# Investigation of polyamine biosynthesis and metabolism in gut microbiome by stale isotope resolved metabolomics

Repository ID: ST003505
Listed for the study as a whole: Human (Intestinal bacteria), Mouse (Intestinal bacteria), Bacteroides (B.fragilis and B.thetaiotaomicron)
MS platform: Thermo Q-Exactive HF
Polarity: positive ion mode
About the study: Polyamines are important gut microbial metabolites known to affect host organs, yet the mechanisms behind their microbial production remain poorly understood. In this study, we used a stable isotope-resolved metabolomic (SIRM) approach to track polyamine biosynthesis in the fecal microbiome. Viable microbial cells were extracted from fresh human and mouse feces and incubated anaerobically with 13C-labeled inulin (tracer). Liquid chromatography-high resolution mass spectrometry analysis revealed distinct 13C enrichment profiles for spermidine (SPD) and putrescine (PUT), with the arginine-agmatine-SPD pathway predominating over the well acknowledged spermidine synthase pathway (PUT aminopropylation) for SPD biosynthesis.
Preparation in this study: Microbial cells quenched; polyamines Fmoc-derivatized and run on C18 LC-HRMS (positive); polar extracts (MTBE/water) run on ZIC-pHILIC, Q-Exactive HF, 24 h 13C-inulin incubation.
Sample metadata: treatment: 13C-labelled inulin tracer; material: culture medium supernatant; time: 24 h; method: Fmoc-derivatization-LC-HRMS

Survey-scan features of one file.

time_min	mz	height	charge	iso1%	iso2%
21.55	108.5177	5.3e5	-	-	-
21.55	100.5103	5.3e5	-	-	-
21.56	143.1429	6.1e5	-	-	-
21.56	87.0809	7.3e5	-	-	-
21.56	146.9611	4.7e5	-	-	-
21.57	106.9922	1.4e6	-	-	-
21.57	131.1622	1.1e6	-	-	-
21.57	140.9510	8.3e5	-	-	-
21.57	176.0132	6.7e5	-	-	-
21.59	371.1006	2.0e6	-	-	-
21.59	79.0548	2.0e6	1	7	-
21.59	136.0214	9.0e5	1	9	-
21.59	87.0809	8.4e5	-	-	-
21.59	214.0893	6.7e5	-	-	-
21.59	225.0600	5.5e5	1	3	-
21.59	127.1117	5.0e5	1	11	-
21.60	115.1118	1.1e6	-	-	-
21.60	97.1015	7.2e5	1	7	-
21.60	101.0964	1.3e6	-	-	-
21.61	136.0213	9.4e5	-	-	-
21.64	281.0501	2.6e6	-	-	-
21.64	99.5124	2.5e6	-	-	-
21.64	115.9642	1.9e6	1	2	39
21.64	143.9586	1.8e6	-	-	-
21.64	100.5101	1.1e6	-	-	-
21.64	145.9540	6.9e5	-	-	-
21.64	116.9719	5.8e5	-	-	-
21.64	150.0265	5.2e5	-	-	-
21.65	299.0613	3.2e6	-	-	-
21.65	81.0704	2.2e6	1	7	-
21.65	91.0394	2.1e6	-	-	-
21.65	153.1272	2.1e6	-	-	-
21.65	135.1167	1.9e6	1	12	-
21.65	116.0527	1.7e6	-	-	-
21.65	101.0963	1.6e6	1	7	-
21.65	279.1587	1.6e6	1	19	-
21.65	121.1012	1.5e6	-	-	-
21.65	114.0915	1.4e6	-	-	-
21.65	171.1489	1.4e6	-	-	-
21.65	85.0653	1.0e6	1	6	-
21.65	129.1273	9.7e5	-	-	-
21.65	139.1115	9.1e5	-	-	-
21.65	83.0860	8.8e5	1	7	-
21.65	137.1323	8.3e5	1	13	-
21.65	224.0626	7.4e5	1	10	-
21.65	205.0857	7.4e5	-	-	-
21.65	143.1429	7.4e5	1	10	-
21.65	298.0810	7.3e5	-	-	-
21.65	93.0702	7.3e5	1	8	-
21.65	111.1170	6.1e5	-	-	-
21.65	372.1004	5.9e5	-	-	-
21.65	300.0602	5.9e5	-	-	-
21.65	146.9611	5.4e5	-	-	-
21.65	299.0785	5.3e5	-	-	-
21.65	127.1117	5.0e5	-	-	-
21.65	225.0425	4.9e5	-	-	-
21.65	391.2835	4.9e5	1	27	-
21.65	87.0445	4.8e5	-	-	-
21.74	79.0548	2.9e6	-	-	-
21.74	130.0078	1.5e6	-	-	-
21.74	99.5124	1.2e6	-	-	-
21.74	282.0495	9.8e5	-	-	-
21.74	143.9588	7.4e5	-	-	-
21.74	98.5124	7.4e5	-	-	-
21.74	88.0761	6.0e5	-	-	-
21.74	283.0469	5.8e5	-	-	-
21.75	85.0653	1.4e6	-	-	-
21.75	149.0445	7.3e5	-	-	-
21.75	91.0394	3.1e6	1	4	-
21.75	279.1588	2.7e6	-	-	-
21.75	101.0964	2.5e6	-	-	-
21.75	171.1489	2.5e6	-	-	-
21.75	116.0527	2.3e6	1	9	-
21.75	115.1119	1.8e6	1	7	-
21.75	139.1116	1.7e6	1	10	-
21.75	87.0809	1.3e6	1	8	-
21.75	224.0627	1.3e6	1	11	-
21.75	92.0625	1.2e6	-	-	-
21.75	97.1015	1.2e6	-	-	-
21.75	143.1429	1.2e6	-	-	-
21.75	214.0893	1.1e6	1	13	-
21.75	109.1013	8.9e5	1	13	-
21.75	90.0554	8.1e5	-	-	-
21.75	119.0856	7.4e5	-	-	-
21.75	123.0441	7.3e5	-	-	-
21.75	113.0962	6.9e5	-	-	-
21.75	121.0648	6.6e5	-	-	-
21.75	80.0501	6.2e5	-	-	-
21.75	137.0595	6.2e5	-	-	-
21.75	106.0779	6.0e5	-	-	-
21.75	75.0267	4.8e5	-	-	-
21.76	121.1012	2.6e6	1	12	-
21.76	114.0915	2.4e6	-	-	-
21.76	83.0861	1.5e6	1	8	-
21.76	129.1274	1.5e6	1	9	-
21.76	137.1323	1.5e6	1	12	-
21.76	205.0857	1.3e6	-	-	-
21.76	93.0703	1.3e6	-	-	-
21.76	111.1170	1.1e6	-	-	-
21.76	95.0859	1.0e6	1	8	-
21.76	127.1117	9.0e5	-	-	-
21.76	87.0445	8.4e5	-	-	-
21.76	91.0546	7.2e5	-	-	-
21.76	373.0969	5.7e5	1	26	-
21.76	103.0756	5.7e5	-	-	-
21.76	149.9773	5.0e5	-	-	-
21.76	117.0911	5.0e5	-	-	-
21.76	88.0762	4.8e5	-	-	-
21.77	113.9638	2.4e6	-	-	-
21.77	136.0214	1.7e6	1	7	6
21.77	81.0453	1.3e6	-	-	-
21.77	391.2836	9.1e5	-	-	-
21.77	150.0265	8.7e5	1	7	-
21.77	123.1168	7.9e5	1	10	-
21.77	143.1065	5.2e5	-	-	-
21.77	133.1011	4.8e5	1	13	22
21.77	79.0548	3.2e6	1	7	-
21.77	300.0602	1.0e6	-	-	-
21.77	176.9717	6.8e5	-	-	-
21.77	159.0650	6.6e5	1	11	-
21.77	176.0132	5.8e5	-	-	-
21.77	146.9612	5.6e5	-	-	-
21.77	114.9563	5.1e5	-	-	-
21.84	282.0495	1.1e6	-	-	-
21.84	283.0466	6.2e5	-	-	-
21.86	141.9582	3.1e6	1	3	-
21.86	113.9637	2.6e6	-	-	-
21.86	90.0553	1.1e6	-	-	-
21.86	81.0452	1.1e6	-	-	-
21.86	115.9640	1.1e6	-	-	-
21.86	140.9509	1.1e6	1	10	7
21.86	159.9690	1.0e6	-	-	-
21.86	98.5123	9.2e5	-	-	-
21.86	88.0761	7.5e5	-	-	-
21.86	87.0921	5.7e5	-	-	-
21.86	85.0765	4.8e5	-	-	-
21.86	101.0963	2.4e6	-	-	-
21.86	107.0854	1.6e6	-	-	-
21.86	87.0809	1.4e6	-	-	-
21.86	93.0702	1.2e6	1	7	-
21.86	130.9661	1.1e6	-	-	-
21.86	106.9921	1.1e6	-	-	-
21.86	102.0915	5.0e5	-	-	-
21.89	137.1321	1.5e6	1	13	-
21.89	130.0077	1.1e6	-	-	-
21.89	95.0857	9.9e5	-	-	-
21.90	91.0394	3.0e6	-	-	-
21.90	279.1587	2.7e6	-	-	-
21.90	116.0527	2.6e6	-	-	-
21.90	171.1488	2.5e6	1	9	-
21.90	121.1011	2.5e6	1	10	-
21.90	136.0213	1.7e6	-	-	-
21.90	83.0860	1.7e6	-	-	-
21.90	139.1115	1.7e6	-	-	-
21.90	108.0526	1.6e6	-	-	-
21.90	143.1429	1.3e6	-	-	-
21.90	87.0445	8.0e5	-	-	-
21.90	149.0443	7.7e5	-	-	-
21.90	159.0649	7.4e5	1	9	-
21.90	123.0440	7.0e5	-	-	-
21.90	121.0648	6.6e5	-	-	-
21.90	137.0594	6.4e5	1	9	-
21.90	80.0500	6.2e5	-	-	-
21.90	133.1009	5.5e5	1	10	-
21.94	115.9641	1.8e6	-	-	-
21.94	87.0809	1.2e6	-	-	-
21.94	93.0701	1.1e6	-	-	-
21.96	355.0689	7.6e5	-	-	-
21.96	283.0467	6.5e5	-	-	-
21.98	143.1429	1.1e6	-	-	-
21.99	81.0453	1.0e6	-	-	-
21.99	127.1117	9.5e5	-	-	-
21.99	90.0554	5.8e5	-	-	-
21.99	101.0964	2.4e6	-	-	-
21.99	136.0214	1.7e6	1	10	5
21.99	139.1115	1.6e6	-	-	-
21.99	130.0078	1.6e6	-	-	-
21.99	93.0702	1.3e6	-	-	-
21.99	95.0858	1.1e6	1	10	-
21.99	391.2835	9.3e5	1	26	-
21.99	299.0785	9.2e5	-	-	-
21.99	87.0445	8.0e5	-	-	-
21.99	85.0401	6.1e5	-	-	-
21.99	149.9773	5.5e5	-	-	-
21.99	183.0802	4.8e5	1	17	-
22.03	140.9510	1.6e6	-	-	-
22.03	176.0132	5.1e5	-	-	-
22.04	225.0425	1.1e6	-	-	-
22.04	391.2835	9.8e5	-	-	-
22.04	106.0779	7.2e5	-	-	-
22.04	143.1429	1.3e6	1	11	-
22.04	214.0893	1.2e6	-	-	-
22.04	111.1170	1.0e6	-	-	-
22.04	123.1168	9.4e5	-	-	-
22.04	113.0962	7.8e5	1	9	-
22.04	271.2627	7.1e5	-	-	-
22.04	133.1010	5.9e5	-	-	-
22.04	111.0806	5.1e5	1	11	-
22.04	75.0267	4.9e5	-	-	-
22.05	87.0809	1.5e6	-	-	-
22.05	105.0530	9.4e5	-	-	-
22.08	91.0394	3.2e6	-	-	-
22.08	93.0702	1.3e6	-	-	-
22.08	123.0440	7.7e5	1	10	-
22.08	102.0916	5.3e5	-	-	-
22.08	161.0958	5.2e5	-	-	-
22.09	143.9589	9.6e5	-	-	-
22.09	114.9564	5.9e5	-	-	-
22.09	184.9854	5.0e5	-	-	-
22.10	99.5126	1.4e6	-	-	-
22.10	90.0554	1.2e6	-	-	-
22.10	88.0761	1.0e6	-	-	-
22.10	98.5124	9.8e5	-	-	-
22.10	101.0712	9.0e5	-	-	-
22.10	87.0922	8.8e5	-	-	-
22.10	99.0557	6.4e5	-	-	-
22.10	100.5103	5.9e5	-	-	-
22.10	117.9596	5.8e5	-	-	-
22.10	85.0765	5.6e5	-	-	-
22.10	103.0869	5.6e5	-	-	-
22.10	116.9720	5.0e5	-	-	-
22.10	102.0633	5.7e5	-	-	-
22.10	123.0789	5.2e5	-	-	-
22.11	298.0812	1.4e6	-	-	-
22.11	300.0602	1.2e6	-	-	-
22.11	299.0786	9.5e5	1	20	-
22.11	124.0869	6.6e5	-	-	-
22.11	279.1587	2.8e6	1	19	-
22.11	101.0964	2.3e6	-	-	-
22.11	108.0526	1.7e6	-	-	-
22.11	87.0809	1.4e6	-	-	-
22.11	205.0857	1.4e6	-	-	-
22.11	95.0859	1.1e6	-	-	-
22.11	150.0265	9.8e5	-	-	-
22.11	181.0645	6.7e5	-	-	-
22.12	83.0860	1.6e6	-	-	-
22.12	137.0595	6.7e5	-	-	-
22.13	136.0214	1.8e6	-	-	-
22.13	121.1012	2.8e6	-	-	-
22.13	114.0914	2.6e6	-	-	-
22.13	139.1116	1.7e6	-	-	-
22.13	224.0628	1.5e6	-	-	-
22.13	97.1015	1.4e6	-	-	-
22.13	109.1013	9.9e5	-	-	-
22.13	119.0856	8.8e5	1	10	8
22.13	159.0650	7.3e5	-	-	-
22.14	116.0527	2.6e6	1	7	-
22.14	101.0964	2.6e6	-	-	-
22.14	115.1118	1.9e6	1	10	-
22.14	129.1273	1.6e6	-	-	-
22.14	137.1323	1.6e6	-	-	-
22.14	87.0809	1.5e6	1	8	-
22.14	85.0653	1.5e6	1	7	-
22.14	111.1170	1.0e6	-	-	-
22.14	301.0579	8.4e5	-	-	-
22.14	121.0648	7.8e5	-	-	-
22.14	97.0651	7.3e5	-	-	-
22.14	103.0756	6.0e5	1	12	46
22.14	143.1065	5.8e5	-	-	-
22.14	117.0911	5.3e5	-	-	-
22.14	75.0447	4.8e5	-	-	-
22.14	115.0754	4.8e5	-	-	-
22.14	93.0703	1.3e6	1	10	-
22.14	80.0500	6.7e5	1	7	-
22.15	171.1489	3.0e6	-	-	-
22.15	115.9642	2.1e6	-	-	-
22.15	117.9596	8.1e5	-	-	-
22.16	113.9638	3.0e6	-	-	-
22.16	99.5126	1.7e6	-	-	-
22.16	159.9690	1.4e6	-	-	-
22.16	90.0554	1.2e6	-	-	-
22.16	130.9663	1.2e6	-	-	-
22.16	98.5124	8.2e5	-	-	-
22.16	146.9612	6.7e5	-	-	-
22.16	116.9720	6.4e5	-	-	-
22.16	100.5103	6.3e5	-	-	-
22.16	184.9854	6.3e5	-	-	-
22.16	106.0501	6.0e5	-	-	-
22.16	114.9564	5.7e5	-	-	-
22.16	161.9694	5.1e5	-	-	-
22.16	139.9877	5.0e5	-	-	-
22.17	92.0624	1.4e6	-	-	-
22.17	87.0921	6.4e5	-	-	-
22.17	99.0557	5.5e5	-	-	-
22.20	282.0496	6.7e5	-	-	-
22.22	279.1587	2.6e6	1	19	-
22.22	116.0527	2.4e6	-	-	-
22.22	107.0856	1.4e6	-	-	-
22.22	83.0860	1.3e6	1	9	-
22.22	95.0858	1.0e6	-	-	-
22.22	299.0785	9.1e5	1	11	-
22.22	301.0578	7.6e5	-	-	-
22.22	159.9689	6.7e5	-	-	-
22.22	298.0809	1.2e6	-	-	-
22.22	300.0602	1.0e6	-	-	-
22.23	81.0453	1.3e6	-	-	-
22.23	205.0856	1.3e6	1	14	-
22.23	98.5123	6.0e5	-	-	-
22.23	87.0921	5.3e5	-	-	-
22.23	101.0712	5.2e5	-	-	-
22.23	99.0556	5.1e5	-	-	-
22.24	176.9717	5.9e5	-	-	-
